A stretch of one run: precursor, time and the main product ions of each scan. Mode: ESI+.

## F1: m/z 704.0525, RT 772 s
dominant, 50-100%: [644.009]
intermediate, 15-50%: [284.149 286.160 334.844 374.929 480.808 622.037]
minor, 0-15%: [192.909 195.053 230.883 392.804 394.026 524.573 525.906]

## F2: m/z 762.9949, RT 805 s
dominant, 50-100%: [677.979 695.995]
intermediate, 15-50%: [144.086 448.897 539.991 602.046 678.037 678.988 679.989 696.091 721.902 721.962 739.946 739.991]

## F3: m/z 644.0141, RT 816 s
dominant, 50-100%: [644.010]
minor, 0-15%: [169.002 254.926 331.957 425.908 487.160 502.760 519.745 581.203 582.029 602.014 602.999 603.042 637.990]

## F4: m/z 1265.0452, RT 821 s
dominant, 50-100%: [644.004]
intermediate, 15-50%: [888.188]
minor, 0-15%: [136.068 242.833 580.699 618.352 621.944 643.751 643.801 645.521 663.210 668.626 972.223 1069.404]

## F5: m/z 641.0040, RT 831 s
dominant, 50-100%: [602.026]
intermediate, 15-50%: [353.998 458.758 521.094 582.083 602.070 602.115 603.036 603.106]
minor, 0-15%: [232.976 416.727 488.796 528.762 602.657]

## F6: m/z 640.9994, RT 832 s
dominant, 50-100%: [602.029]
minor, 0-15%: [282.883 290.007 333.941 392.908 393.969 509.905 524.697 530.022 557.939 561.921 603.007 603.069 641.000]

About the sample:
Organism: Vibrio mediterranei and Vibrio coralliilyticus
Instrument: maXis
Sample: method: C18 reversed phase, ESI positive, maXis Q-TOF; material: bacterial culture; setting: 28 °C; treatment: coculture
Title: Metabolomes from O. patagonica - V. mediterranei - V. coralliilyticus co-cultures
Accession: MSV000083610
